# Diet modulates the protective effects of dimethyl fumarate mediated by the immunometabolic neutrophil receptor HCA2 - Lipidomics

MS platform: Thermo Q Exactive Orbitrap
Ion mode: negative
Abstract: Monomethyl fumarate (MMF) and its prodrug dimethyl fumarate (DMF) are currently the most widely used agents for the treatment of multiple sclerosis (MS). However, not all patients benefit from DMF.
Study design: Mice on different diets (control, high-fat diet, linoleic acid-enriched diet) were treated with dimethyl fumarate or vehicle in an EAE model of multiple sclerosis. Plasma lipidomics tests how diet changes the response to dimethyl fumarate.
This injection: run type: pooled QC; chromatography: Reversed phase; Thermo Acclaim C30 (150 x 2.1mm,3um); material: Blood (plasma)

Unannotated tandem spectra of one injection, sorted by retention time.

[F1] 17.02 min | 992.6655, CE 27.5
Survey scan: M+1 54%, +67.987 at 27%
mz,I
85.0063,17
91.9698,16
91.9752,100
112.9869,89
205.0026,20
327.0234,17
348.1472,19
425.2148,18
445.2124,19
977.0136,19

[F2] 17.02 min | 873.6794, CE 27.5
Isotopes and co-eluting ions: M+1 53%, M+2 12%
mz,I
61.9882,100
91.9730,6
91.9784,7
191.0444,3
213.2383,3
279.2341,6
565.8799,4
799.6755,4
858.0516,4

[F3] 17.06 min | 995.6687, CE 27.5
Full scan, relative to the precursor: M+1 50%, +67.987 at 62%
mz,I
91.9759,25
109.1128,7
112.0802,7
112.9871,100
159.0029,6
165.0701,6
168.0427,7
226.1283,7
229.0308,8
347.6765,7
347.8155,6
787.4564,7
799.6734,12
846.7802,7

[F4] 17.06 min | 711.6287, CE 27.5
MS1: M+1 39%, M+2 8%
mz,I
61.9883,100
91.9713,55
91.9776,86
180.0496,28
185.9439,34
243.9035,32

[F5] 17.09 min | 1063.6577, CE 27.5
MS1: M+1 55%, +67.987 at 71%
mz,I
74.9362,5
91.9766,40
96.9200,6
112.9871,100
138.9501,10
138.9841,8
183.0549,9
208.8102,10
356.7314,8
420.1121,9
629.1284,8

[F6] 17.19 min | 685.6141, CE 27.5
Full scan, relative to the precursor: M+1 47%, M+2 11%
mz,I
61.9883,100
79.8898,15
91.9759,72
138.0779,17
372.0475,19
378.4515,23
654.7466,22

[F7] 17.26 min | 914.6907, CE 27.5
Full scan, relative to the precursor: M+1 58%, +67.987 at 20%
mz,I
64.9407,4
87.0552,5
91.9734,13
91.9788,6
113.8896,5
160.9509,4
189.8997,5
279.2330,100
367.3593,35
591.4703,5
854.6577,10

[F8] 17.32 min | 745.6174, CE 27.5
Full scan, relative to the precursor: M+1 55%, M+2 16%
mz,I
82.8502,6
91.9777,1
745.6151,100

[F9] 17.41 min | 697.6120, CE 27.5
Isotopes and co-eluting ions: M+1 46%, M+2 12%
mz,I
61.9883,100
91.9726,16
91.9785,12
133.0486,7
157.9261,6
330.9570,6

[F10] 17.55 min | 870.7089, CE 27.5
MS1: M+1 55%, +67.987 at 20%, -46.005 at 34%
mz,I
71.0140,59
89.0252,100
91.9733,92
101.0256,52
113.0261,41
119.0368,43
244.0992,32
662.6425,94
711.7072,33

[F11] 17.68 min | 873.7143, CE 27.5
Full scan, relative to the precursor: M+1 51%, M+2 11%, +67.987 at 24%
mz,I
78.9595,13
91.9755,41
99.8853,7
168.0443,29
182.8480,7
584.7770,8
609.1558,8
779.9075,8
813.6885,100

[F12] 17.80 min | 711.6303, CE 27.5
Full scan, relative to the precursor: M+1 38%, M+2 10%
mz,I
61.9885,68
71.0512,20
91.9753,100
155.1023,23
257.9328,27
313.0970,25
384.1579,26
431.9651,28
563.7201,28

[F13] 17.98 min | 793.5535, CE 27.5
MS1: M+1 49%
mz,I
82.0448,45
91.9716,80
91.9774,100
103.9217,70
168.8734,44
206.9123,44
216.9192,55
356.7270,51

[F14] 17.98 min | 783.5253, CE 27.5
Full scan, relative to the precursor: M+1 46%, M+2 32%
mz,I
56.0029,25
91.9719,57
91.9774,100
101.9611,29
103.9217,40
148.0585,30
148.1302,30
149.9058,35
175.9219,44
315.8535,33
539.0251,32

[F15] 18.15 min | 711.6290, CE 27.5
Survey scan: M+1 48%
mz,I
61.9882,100
91.9717,29
91.9771,66
153.0587,23
248.2629,24
610.6445,23

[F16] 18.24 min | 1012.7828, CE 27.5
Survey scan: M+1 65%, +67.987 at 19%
mz,I
85.8936,17
91.9772,67
133.0536,17
146.9607,19
283.2436,66
327.2327,100
353.0677,17
702.5422,33

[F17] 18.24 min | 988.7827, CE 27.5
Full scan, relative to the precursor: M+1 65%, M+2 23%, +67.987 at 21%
mz,I
70.9962,5
91.9715,15
91.9777,24
119.8602,6
121.8414,8
145.1223,7
240.1271,6
268.0146,6
331.2643,100
405.0076,7
876.4753,7

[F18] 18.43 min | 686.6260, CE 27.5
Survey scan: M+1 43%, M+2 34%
mz,I
55.7797,24
63.4962,30
67.3960,24
70.1995,22
91.9753,100
103.1413,23
224.5864,29
370.2775,28

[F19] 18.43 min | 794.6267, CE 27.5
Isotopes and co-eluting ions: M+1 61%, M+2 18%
mz,I
91.9757,10
219.0666,20
287.1324,4
300.2466,3
764.5765,18
779.5991,100
794.6271,9

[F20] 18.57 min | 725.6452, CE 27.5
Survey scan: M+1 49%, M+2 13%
mz,I
51.9274,19
61.9884,84
74.0497,29
91.9742,100
100.8514,26
159.9569,35
536.9082,31

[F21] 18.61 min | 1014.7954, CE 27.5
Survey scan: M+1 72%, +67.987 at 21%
mz,I
91.9724,26
91.9775,33
96.0767,15
303.2344,100
319.1917,16
403.2058,18
518.0853,17
543.8110,20
675.1805,18
716.1047,18

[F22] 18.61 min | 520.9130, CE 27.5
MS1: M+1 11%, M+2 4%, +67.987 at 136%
mz,I
61.0213,23
73.9693,24
91.9781,53
112.9872,100
172.1360,23
204.1259,25
319.1979,27
398.4790,31

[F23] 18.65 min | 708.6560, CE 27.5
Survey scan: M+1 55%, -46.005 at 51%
mz,I
91.9741,100
109.2524,34
122.5157,30
168.3482,32
238.7044,36

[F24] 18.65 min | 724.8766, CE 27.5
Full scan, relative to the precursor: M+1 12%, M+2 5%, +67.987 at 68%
mz,I
67.9092,22
78.0783,23
91.9759,93
112.9874,100
180.9745,32
248.9602,61
633.7506,32

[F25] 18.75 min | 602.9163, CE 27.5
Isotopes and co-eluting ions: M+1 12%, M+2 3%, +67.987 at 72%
mz,I
50.0725,39
52.0597,43
91.9739,47
112.9877,100
342.3306,64
416.4861,59

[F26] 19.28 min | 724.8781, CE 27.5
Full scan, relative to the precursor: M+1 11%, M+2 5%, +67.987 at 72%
mz,I
71.0597,24
91.9726,100
91.9789,68
112.9876,49
161.0149,34
180.9743,41
181.0876,29
248.9596,35
282.6977,32
308.2888,29
316.7068,32
377.7751,30
453.0425,37
499.2927,41
651.5931,33
653.2170,33
707.5900,34
712.0289,40

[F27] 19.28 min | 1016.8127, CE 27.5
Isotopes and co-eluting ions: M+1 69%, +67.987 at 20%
mz,I
91.9738,42
259.2442,11
303.2325,100
343.7858,9
521.7569,9
612.5208,9
630.5164,9

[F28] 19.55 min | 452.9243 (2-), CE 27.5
mz,I
89.5019,10
91.4907,9
91.9763,23
99.9051,9
112.9871,100
141.9923,10
180.9738,18
183.2531,12
220.2694,11
248.9606,19
586.9111,11

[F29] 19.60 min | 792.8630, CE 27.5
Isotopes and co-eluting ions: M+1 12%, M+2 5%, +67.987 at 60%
mz,I
91.9773,100
112.9871,89
180.9728,35
186.8183,28
201.1878,28
248.9602,83
263.1941,34
271.0697,29

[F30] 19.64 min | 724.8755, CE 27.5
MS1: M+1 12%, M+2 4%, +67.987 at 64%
mz,I
91.9746,100
91.9798,28
112.9870,70
218.8022,29
248.9600,45
424.9324,25
643.8558,34

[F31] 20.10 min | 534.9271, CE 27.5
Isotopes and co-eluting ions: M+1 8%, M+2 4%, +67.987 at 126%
mz,I
56.8911,31
66.0665,32
91.9742,100
112.9874,50
278.9939,41
372.2720,44

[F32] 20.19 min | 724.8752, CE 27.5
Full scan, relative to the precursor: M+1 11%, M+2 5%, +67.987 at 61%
mz,I
55.9505,25
81.0505,31
91.9776,100
110.8415,31
468.9870,35
674.3556,39

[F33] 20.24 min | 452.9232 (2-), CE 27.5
mz,I
67.5493,33
82.6415,33
91.9741,88
91.9794,36
103.1088,35
112.9871,100
180.9746,49

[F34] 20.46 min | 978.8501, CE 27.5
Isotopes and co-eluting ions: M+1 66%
mz,I
91.9756,100
111.1274,16
235.8096,19
303.2326,57
361.2897,23
367.9965,21
517.5281,20
544.1403,20

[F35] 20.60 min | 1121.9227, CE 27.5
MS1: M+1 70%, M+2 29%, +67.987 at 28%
mz,I
78.9593,16
91.9746,21
126.9504,10
168.0439,34
218.0684,9
227.2640,10
276.3162,10
281.2483,65
283.2646,15
777.6251,21
779.6450,100
1061.8999,51

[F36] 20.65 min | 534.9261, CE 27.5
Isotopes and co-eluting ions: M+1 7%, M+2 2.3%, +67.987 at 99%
mz,I
56.5403,20
66.2273,20
85.1453,21
91.9714,39
91.9774,100
100.4592,25
117.5825,29
120.2921,21
471.1305,24

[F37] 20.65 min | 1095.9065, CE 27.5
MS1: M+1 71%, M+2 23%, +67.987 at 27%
mz,I
91.9749,52
168.0446,65
255.2338,63
281.2477,45
378.9342,21
417.0424,21
422.8880,20
753.6326,61
779.6425,100
1035.8998,96

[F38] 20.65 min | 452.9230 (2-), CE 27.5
mz,I
65.6327,33
66.7103,28
73.4352,34
91.9765,100
112.9877,74
127.9631,33
168.5328,33
275.8557,35
309.7177,39
369.4881,41
871.4378,42

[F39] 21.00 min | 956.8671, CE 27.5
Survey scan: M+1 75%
mz,I
91.9724,100
91.9783,63
124.1221,36
137.0662,37
214.2329,46
254.1719,45
279.2346,99
327.0690,37
334.6533,43
521.7739,41

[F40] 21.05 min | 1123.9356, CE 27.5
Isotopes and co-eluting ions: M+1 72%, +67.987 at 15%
mz,I
91.9750,100
141.9629,16
168.0444,31
186.8475,20
283.2637,58
286.8043,19
306.7879,20
448.4402,17
514.5269,16
779.6412,96
1063.9113,57
